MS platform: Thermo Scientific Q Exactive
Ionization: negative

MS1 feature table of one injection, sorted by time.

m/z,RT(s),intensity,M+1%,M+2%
171.958,307,2.5e5,-,-
114.936,307,2.1e5,-,-
157.872,307,2.0e5,-,-
173.956,307,1.1e5,-,-
213.150,307,8.8e4,-,-
184.919,307,7.7e4,-,-
215.838,307,4.5e4,-,-
105.955,307,7.6e4,-,-
187.072,307,6.7e4,-,-
248.198,307,4.9e4,-,-
162.982,307,3.1e4,-,-
141.071,308,3.4e5,-,-
143.023,308,1.3e5,-,-
299.069,308,4.0e4,-,-
157.871,308,1.2e5,-,-
377.146,308,5.8e4,-,-
365.182,308,3.6e4,-,-
184.073,309,3.3e5,-,-
136.052,309,3.2e5,-,-
371.160,309,3.0e5,-,-
158.939,309,2.3e5,-,-
154.062,309,2.2e5,-,-
211.073,309,2.2e5,-,-
179.056,309,2.1e5,-,-
136.862,309,2.0e5,-,-
378.142,309,1.9e5,-,-
199.098,309,1.6e5,-,-
289.050,309,1.5e5,-,-
373.126,309,1.2e5,-,-
187.080,309,1.2e5,-,-
565.229,309,1.1e5,-,-
250.076,309,1.1e5,-,-
244.094,309,1.0e5,-,-
267.079,309,7.8e4,-,-
210.076,309,6.4e4,-,-
377.130,309,6.2e4,-,-
267.999,309,5.3e4,-,-
87.027,309,5.0e4,-,-
285.001,309,4.8e4,-,-
173.118,309,4.0e4,-,-
416.142,309,4.0e4,-,-
203.056,309,3.7e4,-,-
132.917,309,3.7e4,-,-
372.129,309,3.2e4,-,-
242.176,309,1.9e5,14,-
327.101,309,1.3e5,-,-
175.061,309,1.1e5,-,-
100.031,309,8.7e4,-,-
381.150,309,6.7e4,-,-
239.077,309,6.7e4,-,-
223.798,309,4.8e4,-,-
287.150,309,3.4e4,-,-
96.009,309,3.1e4,-,-
89.043,310,1.6e5,-,-
91.031,310,5.1e4,-,-
222.047,310,4.8e4,-,-
475.133,310,4.3e4,-,-
288.054,310,3.7e4,-,-
148.052,310,3.4e4,-,-
141.070,311,3.5e5,-,-
247.069,311,2.4e5,-,-
195.077,311,8.5e4,-,-
166.062,311,5.2e4,-,-
225.027,311,3.9e4,-,-
219.037,311,3.5e4,-,-
214.833,311,3.4e4,-,-
162.839,311,3.1e4,-,-
90.019,311,2.9e5,-,-
220.050,311,1.6e5,-,-
242.052,311,1.5e5,-,-
183.061,311,9.4e4,-,-
215.033,311,8.7e4,-,-
197.808,311,6.5e4,-,-
112.999,311,6.5e4,-,-
192.958,311,5.4e4,-,-
331.097,311,5.1e4,-,-
218.103,311,4.1e4,-,-
134.895,311,3.7e4,-,-
183.069,311,3.4e4,-,-
84.009,311,3.3e4,-,-
199.805,311,3.2e4,-,-
185.046,311,3.1e4,-,-
351.166,311,3.1e4,-,-
219.124,311,3.0e4,-,-
103.004,312,3.3e5,-,-
138.860,312,1.5e5,-,-
118.970,312,1.3e5,-,-
75.000,312,8.6e4,-,-
221.800,312,5.9e4,-,-
115.004,312,5.1e4,-,-
243.082,312,4.9e4,-,-
212.068,312,4.7e4,-,-
98.967,312,3.1e4,-,-
113.025,312,1.4e5,-,-
243.124,312,9.5e4,-,-
225.796,312,3.5e4,-,-
217.030,312,3.1e4,-,-
116.935,313,1.4e5,-,-
124.906,313,9.2e4,-,-
83.049,313,6.7e4,-,-
409.104,313,5.0e4,-,-
169.051,313,4.8e4,-,-
485.634,313,4.3e4,-,-
152.047,313,3.8e4,-,-
231.124,313,3.5e4,-,-
352.046,313,3.3e4,-,-
131.035,314,1.9e5,-,-
187.061,314,9.8e4,-,-
131.045,314,6.9e4,-,-
220.996,314,5.8e4,-,-
158.082,314,5.8e4,-,-
195.811,314,4.2e4,-,-
473.634,314,3.8e4,-,-
213.113,314,3.4e4,-,-
147.030,314,1.0e5,-,-
291.145,314,8.9e4,-,-
123.858,314,6.0e4,-,-
156.027,314,5.7e4,-,-
212.835,314,4.4e4,-,-
134.815,314,4.2e4,-,-
120.987,314,3.7e4,-,-
134.036,314,3.6e4,-,-
160.842,314,3.3e4,-,-
116.035,315,1.0e5,-,-
217.108,315,8.1e4,-,-
83.001,315,6.9e4,-,-
201.113,315,6.5e4,-,-
387.026,315,4.9e4,-,-
132.819,315,4.1e4,-,-
216.099,315,3.5e4,-,-
232.975,315,7.9e4,-,-
161.046,315,7.6e4,-,-
116.044,315,6.6e4,-,-
257.139,315,5.0e4,-,-
160.061,315,3.5e4,-,-
197.082,315,3.4e4,-,-
114.936,316,2.8e5,-,-
171.103,316,2.7e5,-,-
234.976,316,2.2e5,-,-
182.921,316,1.6e5,-,-
188.056,316,1.6e5,-,-
185.157,316,5.0e4,-,-
141.071,317,3.5e5,-,-
163.908,317,4.9e4,-,-
125.018,317,3.5e4,-,-
299.006,317,1.5e5,-,-
118.023,317,5.6e4,-,-
159.103,317,4.9e4,-,-
191.092,317,4.8e4,-,-
145.014,317,3.7e4,-,-
183.103,318,8.9e4,-,-
84.022,318,3.8e4,-,-
186.077,318,3.6e4,-,-
172.106,318,3.1e4,-,-
137.905,318,4.3e4,-,-
102.056,319,6.5e4,-,-
144.030,319,3.4e4,-,-
96.970,320,1.4e5,-,-
224.803,320,1.2e5,-,-
133.051,320,8.1e4,-,-
141.000,320,3.2e4,-,-
182.922,321,1.7e5,-,-
72.993,321,6.7e4,-,-
226.801,321,5.8e4,-,-
178.815,321,3.5e4,-,-
120.038,321,3.3e4,-,-
410.987,321,3.1e4,-,-
114.936,322,2.6e5,-,-
273.053,322,3.5e4,-,-
125.945,323,4.1e4,-,-
76.012,323,3.6e4,-,-
203.030,323,3.1e4,-,-
123.989,323,3.1e4,-,-
183.898,323,3.1e4,-,-
148.906,324,1.2e5,-,-
145.087,324,6.0e4,-,-
198.954,324,3.4e4,-,-
177.040,324,3.1e4,-,-
263.012,324,8.7e4,-,-
174.992,325,2.1e5,-,-
203.023,325,1.8e5,-,-
286.974,325,7.2e4,-,-
270.942,325,3.5e4,-,-
143.991,326,2.5e5,-,-
246.981,326,1.6e5,-,-
144.067,326,6.5e4,-,-
202.026,326,1.7e5,-,-
204.971,326,8.5e4,-,-
283.029,326,7.7e4,-,-
328.984,326,7.7e4,-,-
235.974,326,6.6e4,-,-
83.001,326,5.0e4,-,-
123.858,326,4.9e4,-,-
125.855,326,3.7e4,-,-
134.815,326,3.4e4,-,-
120.987,326,3.2e4,-,-
94.972,327,8.5e4,-,-
119.947,327,3.7e4,-,-
96.960,328,4.3e4,-,-
99.926,329,3.0e5,-,-
114.936,329,2.5e5,-,-
172.958,329,9.4e4,-,-
181.009,329,8.5e4,-,-
345.016,329,4.9e4,-,-
381.009,329,4.3e4,-,-
101.981,329,3.6e4,-,-
338.999,329,3.4e4,-,-
143.916,329,2.7e5,-,-
251.071,329,2.1e5,-,-
218.006,329,1.8e5,-,-
305.023,329,1.4e5,-,-
236.971,329,9.6e4,-,-
314.946,329,7.2e4,-,-
256.996,329,4.4e4,-,-
123.859,329,3.8e4,-,-
103.025,329,3.4e4,-,-
145.971,329,3.3e4,-,-
92.975,330,2.1e5,-,-
135.030,330,1.9e5,-,-
182.921,330,1.9e5,-,-
137.025,330,1.3e5,-,-
262.955,330,7.0e4,-,-
83.001,330,3.8e4,-,-
148.907,330,1.2e5,-,-
165.040,330,7.9e4,-,-
278.929,330,5.3e4,-,-
154.947,330,5.2e4,-,-
142.996,330,3.6e4,-,-
83.050,330,3.5e4,-,-
278.986,330,3.3e4,-,-
162.940,331,2.2e5,-,-
156.912,331,1.6e5,-,-
244.113,331,4.0e4,-,-
158.909,331,3.6e4,-,-
103.957,331,3.3e5,-,-
251.097,331,2.7e5,-,-
215.051,331,1.2e5,-,-
179.919,331,1.1e5,-,-
127.997,331,1.1e5,-,-
181.917,331,6.2e4,-,-
112.923,331,5.2e4,-,-
223.028,331,3.9e4,-,-
124.007,331,3.3e4,-,-
113.061,332,3.3e5,-,-
459.327,332,3.1e5,37,-
180.957,332,2.2e5,-,-
105.955,332,1.5e5,-,-
379.197,332,1.4e5,-,-
363.203,332,1.4e5,-,-
224.166,332,1.1e5,-,-
317.160,332,1.1e5,-,-
437.239,332,1.1e5,-,-
421.244,332,1.1e5,-,-
305.161,332,1.0e5,-,-
375.202,332,1.0e5,-,-
158.970,332,1.0e5,-,-
168.067,332,9.7e4,-,-
182.955,332,8.1e4,-,-
519.348,332,7.8e4,-,-
433.244,332,7.4e4,-,-
137.061,332,7.3e4,-,-
241.108,332,7.2e4,-,-
391.197,332,7.0e4,-,-
95.050,332,6.9e4,-,-
352.213,332,6.8e4,-,-
331.176,332,6.6e4,-,-
299.150,332,6.5e4,-,-
315.145,332,6.1e4,-,-
74.024,332,5.6e4,-,-
128.045,332,5.5e4,-,-
347.171,332,5.4e4,-,-
289.027,332,5.4e4,-,-
151.051,332,4.9e4,-,-
139.020,332,4.7e4,-,-
535.312,332,3.7e4,-,-
316.978,332,3.5e4,-,-
99.020,332,3.1e4,-,-
385.040,333,1.0e5,-,-
405.213,333,4.1e4,-,-
314.980,333,3.2e5,-,-
453.897,333,6.1e4,-,-
134.945,333,4.8e4,-,-
97.977,334,1.6e5,-,-
510.934,334,1.4e5,-,-
768.814,334,6.5e4,-,-
450.614,334,6.3e4,-,-
730.877,334,5.6e4,-,-
355.920,334,5.4e4,-,-
353.156,334,1.7e5,-,-
632.899,334,1.2e5,-,-
650.853,334,1.0e5,-,-
356.947,334,9.4e4,-,-
212.957,334,5.8e4,-,-
230.923,334,4.4e4,-,-
454.918,335,3.5e5,8,-
630.902,335,3.1e5,-,-
550.879,335,2.9e5,8,46
338.929,335,2.4e5,-,-
134.944,335,2.0e5,-,-
352.732,335,2.0e5,-,-
158.057,335,1.9e5,-,-
842.830,335,1.9e5,-,-
552.894,335,1.7e5,-,-
396.979,335,1.4e5,-,-
219.006,335,1.2e5,-,-
258.964,335,1.1e5,-,-
604.864,335,9.9e4,-,-
240.952,335,9.7e4,-,-
494.956,335,8.5e4,-,-
884.762,335,8.4e4,-,-
826.855,335,8.2e4,-,-
940.805,335,7.2e4,-,-
340.927,335,6.5e4,-,-
328.901,335,6.4e4,-,-
330.898,335,5.8e4,-,-
748.849,335,5.7e4,-,-
436.946,335,3.5e5,8,-
686.811,335,2.8e5,22,54
158.925,335,2.7e5,-,-
412.957,335,2.2e5,-,-
299.002,335,2.1e5,-,-
140.964,335,2.0e5,-,-
784.788,335,1.8e5,11,69
157.931,335,1.8e5,-,-
353.160,335,1.7e5,-,-
728.878,335,1.5e5,-,-
354.925,335,1.3e5,-,-
882.764,335,1.2e5,-,-
454.899,335,1.0e5,-,-
650.872,335,1.0e5,-,-
590.832,335,7.8e4,-,-
139.976,335,6.9e4,-,-
414.955,335,6.8e4,-,-
187.001,335,5.5e4,-,-
426.877,335,5.1e4,-,-
942.803,335,5.0e4,-,-
159.965,336,2.9e5,-,-
452.902,336,2.8e5,-,-
160.993,336,2.3e5,-,-
588.834,336,1.5e5,-,-
844.829,336,8.4e4,-,-
490.914,336,8.0e4,-,-
436.906,336,7.5e4,-,-
301.000,336,7.0e4,-,-
608.911,336,6.4e4,-,-
451.226,336,6.4e4,-,-
670.837,336,6.4e4,-,-
171.006,336,5.2e4,-,-
398.977,336,5.1e4,-,-
648.855,337,2.3e5,-,-
435.951,337,1.7e5,-,-
312.933,337,1.4e5,-,-
631.905,337,5.0e4,-,-
592.934,337,4.2e4,-,-
159.998,337,1.4e5,-,-
97.977,337,1.4e5,-,-
172.986,337,8.5e4,-,-
294.903,337,8.3e4,-,-
357.945,337,4.2e4,-,-
866.790,337,4.2e4,-,-
227.033,337,3.7e4,-,-
240.992,338,1.4e5,-,-
158.970,338,1.3e5,-,-
392.938,338,1.0e5,-,-
490.857,338,9.0e4,-,-
114.980,338,8.3e4,-,-
392.880,338,8.3e4,-,-
294.960,338,7.5e4,-,-
146.025,338,4.5e4,-,-
74.024,338,5.7e4,-,-
145.969,338,4.2e4,-,-
311.938,338,3.7e4,-,-
492.855,338,3.3e4,-,-
632.882,338,3.3e4,-,-
202.028,339,1.2e5,-,-
141.071,339,3.6e5,-,-
147.068,339,3.4e5,-,-
126.905,339,2.6e5,-,-
418.974,339,1.8e5,-,-
159.103,339,5.3e4,-,-
359.171,339,4.8e4,-,-
127.015,339,3.9e4,-,-
213.113,339,3.4e4,-,-
461.276,340,8.5e4,-,-
519.348,340,8.2e4,39,-
377.218,340,6.7e4,-,-
139.077,340,5.2e4,-,-
221.155,340,4.4e4,-,-
195.103,340,4.4e4,-,-
245.103,340,4.4e4,-,-
225.113,340,4.0e4,-,-
333.192,340,3.8e4,-,-
535.291,340,3.7e4,-,-
283.155,340,3.6e4,-,-
261.134,340,3.5e4,-,-
78.959,340,3.3e4,-,-
180.957,341,1.6e5,-,-
205.989,341,1.5e5,-,-
169.087,341,1.1e5,-,-
241.108,341,7.6e4,-,-
